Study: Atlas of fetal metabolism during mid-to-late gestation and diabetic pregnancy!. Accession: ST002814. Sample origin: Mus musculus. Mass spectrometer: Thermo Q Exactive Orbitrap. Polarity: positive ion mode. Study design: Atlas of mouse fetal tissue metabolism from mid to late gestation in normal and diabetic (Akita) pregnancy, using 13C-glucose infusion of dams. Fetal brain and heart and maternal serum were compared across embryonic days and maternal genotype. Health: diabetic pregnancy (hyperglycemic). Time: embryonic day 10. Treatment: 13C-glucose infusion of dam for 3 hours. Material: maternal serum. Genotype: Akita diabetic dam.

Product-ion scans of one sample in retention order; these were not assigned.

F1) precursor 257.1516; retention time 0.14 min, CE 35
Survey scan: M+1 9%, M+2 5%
# Ion m/z|RA
212.094|1.00

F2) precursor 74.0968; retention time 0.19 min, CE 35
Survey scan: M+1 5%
# Ion m/z|RA
74.097|1.00
74.061|0.05
74.113|0.02

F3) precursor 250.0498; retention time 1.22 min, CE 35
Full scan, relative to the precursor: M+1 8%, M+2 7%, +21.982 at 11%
# Ion m/z|RA
160.968|1.00
250.053|0.56
107.031|0.29
85.121|0.22

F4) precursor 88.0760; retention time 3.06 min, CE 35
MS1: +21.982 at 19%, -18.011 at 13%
# Ion m/z|RA
72.081|1.00
58.866|0.24
83.518|0.22
56.103|0.22
65.838|0.19

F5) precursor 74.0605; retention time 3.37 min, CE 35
# Ion m/z|RA
59.277|1.00
68.507|0.84
58.102|0.83

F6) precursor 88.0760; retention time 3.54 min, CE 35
# Ion m/z|RA
72.081|1.00
55.891|0.17
80.909|0.17
85.988|0.16

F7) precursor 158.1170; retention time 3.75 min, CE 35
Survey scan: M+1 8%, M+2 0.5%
# Ion m/z|RA
158.117|1.00
95.086|0.01

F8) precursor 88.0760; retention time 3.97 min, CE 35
# Ion m/z|RA
72.081|1.00
72.045|0.18
54.522|0.15
54.207|0.15
58.107|0.14
52.399|0.14
56.265|0.14
52.924|0.14
51.486|0.12
52.138|0.11

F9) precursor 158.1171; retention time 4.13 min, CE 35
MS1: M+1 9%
# Ion m/z|RA
158.117|1.00
158.169|0.02
158.092|0.01
158.058|0.01
158.138|0.01
158.153|0.01
158.073|0.01

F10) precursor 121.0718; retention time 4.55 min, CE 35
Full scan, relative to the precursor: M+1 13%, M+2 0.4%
# Ion m/z|RA
61.040|1.00

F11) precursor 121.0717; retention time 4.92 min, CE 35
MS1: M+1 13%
# Ion m/z|RA
61.040|1.00

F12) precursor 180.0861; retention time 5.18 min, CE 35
# Ion m/z|RA
116.018|1.00
97.030|0.87
85.029|0.86

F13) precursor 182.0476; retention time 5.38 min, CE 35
# Ion m/z|RA
110.072|1.00
156.077|0.71
104.107|0.27
120.089|0.19

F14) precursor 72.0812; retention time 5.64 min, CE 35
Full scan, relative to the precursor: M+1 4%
# Ion m/z|RA
72.081|1.00
57.058|0.28
56.050|0.04
55.055|0.04
53.039|0.03

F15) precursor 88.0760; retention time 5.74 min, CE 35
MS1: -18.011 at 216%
# Ion m/z|RA
72.081|1.00
82.518|0.11
69.343|0.10
59.234|0.09
50.415|0.09
59.956|0.08

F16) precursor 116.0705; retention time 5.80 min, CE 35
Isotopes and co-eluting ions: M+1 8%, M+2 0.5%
# Ion m/z|RA
70.066|1.00
116.071|0.47

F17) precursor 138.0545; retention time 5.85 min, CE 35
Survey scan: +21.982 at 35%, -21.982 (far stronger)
# Ion m/z|RA
138.055|1.00
74.928|0.02

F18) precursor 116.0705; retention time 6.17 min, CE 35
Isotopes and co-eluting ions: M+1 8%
# Ion m/z|RA
70.066|1.00
116.071|0.47

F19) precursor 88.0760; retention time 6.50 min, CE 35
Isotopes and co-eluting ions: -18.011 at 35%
# Ion m/z|RA
72.081|1.00
69.597|0.18
81.514|0.18
56.253|0.16
65.440|0.16
51.159|0.15
60.731|0.15
52.790|0.14

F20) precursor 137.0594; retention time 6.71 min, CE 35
# Ion m/z|RA
80.948|1.00
132.171|0.89
109.585|0.75
70.711|0.70
57.365|0.67
76.322|0.66
83.243|0.63

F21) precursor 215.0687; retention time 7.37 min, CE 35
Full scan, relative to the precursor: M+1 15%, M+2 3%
# Ion m/z|RA
90.055|1.00
126.022|0.22

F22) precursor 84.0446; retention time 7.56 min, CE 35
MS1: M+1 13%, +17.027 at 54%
# Ion m/z|RA
84.045|1.00
56.050|0.14

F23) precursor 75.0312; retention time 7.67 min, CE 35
# Ion m/z|RA
64.279|1.00
60.801|0.98

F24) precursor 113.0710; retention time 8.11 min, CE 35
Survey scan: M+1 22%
# Ion m/z|RA
70.066|1.00
86.061|0.81
71.069|0.58
69.071|0.31
54.069|0.26

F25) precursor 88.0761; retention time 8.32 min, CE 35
# Ion m/z|RA
72.081|1.00
54.521|0.21
83.097|0.20
58.649|0.18
57.054|0.17
50.784|0.16

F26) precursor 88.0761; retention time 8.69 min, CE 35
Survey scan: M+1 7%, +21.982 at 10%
# Ion m/z|RA
72.081|1.00
59.042|0.16
77.291|0.15
54.009|0.13

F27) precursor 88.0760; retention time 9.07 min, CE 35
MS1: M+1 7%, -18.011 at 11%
# Ion m/z|RA
72.081|1.00
85.958|0.16
63.437|0.14

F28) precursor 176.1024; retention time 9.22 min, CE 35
# Ion m/z|RA
102.055|1.00
159.077|0.87
113.071|0.68
130.050|0.48
88.022|0.47

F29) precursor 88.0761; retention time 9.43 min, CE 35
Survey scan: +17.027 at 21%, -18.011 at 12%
# Ion m/z|RA
72.081|1.00
51.910|0.24
69.646|0.23
68.659|0.22
63.251|0.20

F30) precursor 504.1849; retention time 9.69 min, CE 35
# Ion m/z|RA
212.095|1.00
